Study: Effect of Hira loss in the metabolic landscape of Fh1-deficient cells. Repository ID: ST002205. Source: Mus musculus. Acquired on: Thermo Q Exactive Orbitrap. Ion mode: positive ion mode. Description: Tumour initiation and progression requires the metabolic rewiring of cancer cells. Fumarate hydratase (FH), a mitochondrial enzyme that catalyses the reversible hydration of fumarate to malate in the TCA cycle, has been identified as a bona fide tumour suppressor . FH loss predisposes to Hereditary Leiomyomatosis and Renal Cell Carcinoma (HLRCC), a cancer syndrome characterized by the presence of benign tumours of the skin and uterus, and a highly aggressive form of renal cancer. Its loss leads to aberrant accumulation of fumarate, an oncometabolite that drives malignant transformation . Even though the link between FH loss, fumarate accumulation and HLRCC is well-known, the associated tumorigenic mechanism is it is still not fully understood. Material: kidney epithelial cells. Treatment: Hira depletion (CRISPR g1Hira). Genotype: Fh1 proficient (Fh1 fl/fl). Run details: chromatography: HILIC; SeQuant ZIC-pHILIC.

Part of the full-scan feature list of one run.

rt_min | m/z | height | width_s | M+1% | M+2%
20.51 | 135.101 | 5.6e5 | 47 | - | -
20.51 | 119.039 | 5.1e5 | 83 | - | -
20.51 | 149.071 | 4.3e5 | 113 | - | -
20.51 | 271.143 | 4.0e5 | 22 | - | -
20.51 | 180.159 | 3.2e5 | 300 | - | -
20.51 | 102.055 | 3.1e5 | 28 | - | -
20.51 | 199.108 | 2.8e5 | 13 | - | -
20.51 | 81.017 | 2.7e5 | 96 | - | -
20.51 | 152.128 | 2.6e5 | 77 | - | -
20.51 | 300.644 | 2.5e5 | 7 | - | -
20.57 | 374.062 | 5.9e5 | 28 | - | -
20.59 | 86.060 | 5.8e5 | 19 | - | -
20.59 | 109.076 | 4.2e5 | 74 | - | -
20.59 | 428.275 | 3.9e5 | 33 | 30 | -
20.59 | 236.112 | 3.0e5 | 123 | - | -
20.61 | 88.076 | 2.3e6 | 12 | - | -
20.61 | 88.112 | 8.0e5 | 46 | - | -
20.61 | 657.254 | 3.4e5 | 20 | - | -
20.61 | 84.044 | 3.0e5 | 6 | - | -
20.63 | 129.139 | 8.6e5 | 50 | - | -
20.63 | 212.111 | 4.7e5 | 57 | - | -
20.65 | 213.094 | 1.4e6 | 24 | - | -
20.65 | 168.069 | 4.1e5 | 29 | - | -
20.65 | 243.137 | 3.4e5 | 31 | - | -
20.65 | 112.112 | 2.4e5 | 11 | - | -
20.67 | 305.251 | 1.3e6 | 183 | - | -
20.67 | 315.158 | 1.2e6 | 54 | 14 | -
20.67 | 215.094 | 1.2e6 | 65 | - | -
20.67 | 141.066 | 3.3e5 | 58 | - | -
20.67 | 357.252 | 3.0e5 | 26 | - | -
20.67 | 212.071 | 2.5e5 | 18 | - | -
20.69 | 406.188 | 5.2e5 | 25 | - | -
20.69 | 339.620 | 4.4e5 | 42 | 36 | -
20.73 | 212.115 | 4.4e5 | 25 | - | -
20.75 | 212.103 | 2.2e6 | 47 | - | -
20.77 | 287.221 | 2.5e6 | 265 | 19 | -
20.77 | 212.105 | 2.4e6 | 53 | 7 | -
20.77 | 212.081 | 9.1e5 | 34 | - | -
20.77 | 147.076 | 3.4e5 | 83 | - | -
20.77 | 831.111 | 3.2e5 | 18 | - | -
20.79 | 399.144 | 3.6e5 | 38 | - | -
20.79 | 251.054 | 3.6e5 | 77 | - | -
20.79 | 117.091 | 2.5e5 | 7 | - | -
20.79 | 130.050 | 2.5e5 | 67 | - | -
20.81 | 142.050 | 2.6e5 | 38 | - | -
20.83 | 143.081 | 1.3e6 | 26 | - | -
20.83 | 831.026 | 3.4e5 | 11 | - | -
20.83 | 830.942 | 2.4e5 | 11 | - | -
20.85 | 212.109 | 8.8e5 | 70 | - | -
20.87 | 200.173 | 5.2e5 | 44 | - | -
20.87 | 128.082 | 3.4e5 | 77 | - | -
20.87 | 342.217 | 3.0e5 | 26 | - | -
20.87 | 158.165 | 2.5e5 | 18 | - | -
20.89 | 438.378 | 2.7e5 | 9 | - | -
20.89 | 212.068 | 2.6e5 | 17 | - | -
20.89 | 445.666 | 2.4e5 | 13 | - | -
20.89 | 209.069 | 2.4e5 | 8 | - | -
20.91 | 92.071 | 3.6e5 | 70 | - | -
20.91 | 328.201 | 3.4e5 | 21 | - | -
20.91 | 122.081 | 3.3e5 | 80 | - | -
20.91 | 175.119 | 2.8e5 | 47 | - | -
20.91 | 406.222 | 2.7e5 | 29 | - | -
20.91 | 259.190 | 2.7e5 | 12 | - | -
20.94 | 212.087 | 1.7e6 | 22 | - | -
20.98 | 83.060 | 2.6e6 | 38 | - | -
20.98 | 124.087 | 2.1e6 | 24 | - | -
20.98 | 172.133 | 3.4e5 | 31 | - | -
20.98 | 168.069 | 3.2e5 | 32 | - | -
20.98 | 243.148 | 3.0e5 | 17 | - | -
20.98 | 350.326 | 2.8e5 | 11 | - | -
20.98 | 213.148 | 2.7e5 | 21 | - | -
21.00 | 212.085 | 2.0e6 | 64 | - | -
21.00 | 344.034 | 9.8e5 | 104 | - | -
21.00 | 98.983 | 7.9e5 | 293 | - | -
21.00 | 348.028 | 3.8e5 | 45 | - | -
21.00 | 251.175 | 3.3e5 | 42 | - | -
21.00 | 275.175 | 2.5e5 | 15 | - | -
21.02 | 279.159 | 1.9e6 | 18 | 18 | -
21.02 | 388.226 | 1.5e6 | 14 | 27 | -
21.02 | 346.031 | 9.0e5 | 194 | - | -
21.02 | 290.186 | 4.0e5 | 21 | - | -
21.02 | 249.185 | 3.9e5 | 15 | - | -
21.02 | 261.159 | 3.6e5 | 44 | - | -
21.02 | 247.226 | 3.0e5 | 21 | - | -
21.04 | 149.023 | 1.4e6 | 53 | 10 | -
21.04 | 205.086 | 3.8e5 | 14 | - | -
21.06 | 223.096 | 2.9e5 | 53 | - | -
21.08 | 124.087 | 2.5e6 | 13 | - | -
21.08 | 90.091 | 2.1e6 | 55 | - | -
21.08 | 74.097 | 1.8e6 | 77 | 8 | -
21.08 | 198.185 | 3.3e5 | 28 | - | -
21.08 | 356.279 | 2.8e5 | 12 | - | -
21.08 | 208.169 | 2.8e5 | 20 | - | -
21.08 | 91.054 | 2.8e5 | 14 | - | -
21.16 | 220.169 | 8.6e5 | 13 | - | -
21.18 | 391.284 | 7.7e5 | 20 | 26 | -
21.18 | 228.195 | 3.8e5 | 26 | - | -
21.22 | 338.341 | 3.2e5 | 12 | - | -
21.24 | 139.050 | 4.6e5 | 35 | - | -
21.24 | 538.162 | 3.7e5 | 28 | 40 | -
21.24 | 419.315 | 3.6e5 | 17 | - | -
21.26 | 124.087 | 2.7e6 | 6 | - | -
21.26 | 202.180 | 4.7e5 | 53 | - | -
21.26 | 156.077 | 4.5e5 | 75 | - | -
21.26 | 613.182 | 2.4e5 | 28 | - | -
21.30 | 250.988 | 5.2e5 | 34 | - | -
21.32 | 610.183 | 1.1e6 | 38 | - | -
21.32 | 537.165 | 5.8e5 | 33 | - | -
21.32 | 612.181 | 5.1e5 | 32 | - | -
21.44 | 404.186 | 4.6e5 | 19 | - | -
21.44 | 212.112 | 2.7e5 | 45 | - | -
21.46 | 611.184 | 6.3e5 | 38 | - | -
21.46 | 685.202 | 6.2e5 | 41 | - | -
21.48 | 124.087 | 2.5e6 | 11 | - | -
21.51 | 684.202 | 1.0e6 | 48 | - | -
21.53 | 88.076 | 2.6e6 | 34 | - | -
21.53 | 758.220 | 6.7e5 | 50 | - | -
21.53 | 686.200 | 4.8e5 | 46 | - | -
21.55 | 151.032 | 1.5e6 | 30 | - | -
21.61 | 759.221 | 4.7e5 | 47 | - | -
21.67 | 212.080 | 3.7e5 | 13 | - | -
21.71 | 146.980 | 2.8e6 | 59 | - | -
21.71 | 90.091 | 1.6e6 | 80 | - | -
21.71 | 136.062 | 4.2e5 | 145 | - | -
21.71 | 760.219 | 3.9e5 | 47 | - | -
21.73 | 833.240 | 3.3e5 | 63 | 78 | -
21.81 | 832.239 | 3.7e5 | 67 | - | -
21.85 | 212.081 | 3.5e5 | 8 | - | -
21.87 | 145.985 | 2.8e5 | 95 | - | -
21.89 | 139.050 | 2.9e5 | 24 | - | -
22.03 | 79.021 | 2.5e6 | 11 | - | -
22.05 | 139.050 | 2.6e5 | 7 | - | -
22.18 | 98.984 | 4.2e5 | 14 | - | -
22.22 | 79.021 | 2.1e6 | 7 | - | -
22.30 | 242.284 | 2.4e5 | 40 | - | -
22.36 | 214.253 | 3.5e5 | 67 | - | -
22.40 | 139.050 | 3.8e5 | 21 | - | -
22.52 | 88.076 | 2.6e6 | 34 | 6 | -
22.54 | 74.097 | 1.2e6 | 130 | - | -
22.54 | 128.953 | 6.0e5 | 129 | - | -
22.54 | 139.050 | 3.1e5 | 5 | - | -
22.60 | 139.050 | 3.3e5 | 18 | - | -
22.70 | 304.299 | 7.0e5 | 31 | 22 | -
22.77 | 212.081 | 4.1e5 | 13 | - | -
22.79 | 79.021 | 2.1e6 | 8 | - | -
22.79 | 228.268 | 2.1e6 | 25 | 17 | -
22.97 | 79.021 | 2.4e6 | 24 | - | -
22.97 | 88.076 | 1.9e6 | 27 | - | -
23.09 | 88.076 | 1.9e6 | 13 | - | -
23.21 | 79.021 | 2.3e6 | 21 | - | -
23.21 | 406.202 | 2.1e6 | 76 | 27 | -
23.29 | 88.076 | 1.6e6 | 7 | - | -
23.35 | 98.983 | 4.0e5 | 5 | - | -
23.39 | 212.112 | 2.4e5 | 46 | - | -
23.52 | 79.021 | 2.4e6 | 4 | - | -
23.64 | 186.222 | 1.8e6 | 113 | - | -
23.64 | 212.084 | 1.3e6 | 81 | - | -
23.64 | 339.621 | 6.5e5 | 5 | - | -
23.64 | 207.065 | 3.0e5 | 11 | - | -
23.66 | 79.021 | 2.3e6 | 18 | - | -
23.84 | 88.076 | 1.9e6 | 47 | - | -
23.84 | 90.091 | 1.8e6 | 57 | - | -
23.86 | 79.021 | 2.3e6 | 11 | - | -
23.98 | 90.091 | 1.5e6 | 9 | - | -
24.03 | 212.081 | 4.0e5 | 27 | - | -
24.11 | 98.983 | 3.8e5 | 8 | - | -
24.13 | 79.021 | 2.4e6 | 22 | - | -
24.13 | 90.091 | 1.7e6 | 7 | - | -
24.21 | 88.076 | 2.2e6 | 25 | - | -
24.21 | 90.091 | 1.9e6 | 13 | - | -
24.21 | 130.159 | 1.1e6 | 51 | - | -
24.27 | 212.080 | 3.4e5 | 8 | - | -
24.31 | 212.112 | 2.5e5 | 24 | - | -
24.43 | 90.091 | 1.6e6 | 7 | - | -
24.51 | 98.983 | 3.4e5 | 7 | - | -
24.55 | 90.091 | 1.6e6 | 5 | - | -
24.59 | 212.081 | 4.1e5 | 18 | - | -
24.66 | 90.091 | 1.9e6 | 14 | - | -
24.70 | 88.076 | 1.9e6 | 9 | - | -
24.70 | 212.081 | 3.7e5 | 12 | - | -
24.88 | 88.076 | 2.0e6 | 11 | - | -
24.88 | 90.091 | 2.0e6 | 8 | - | -
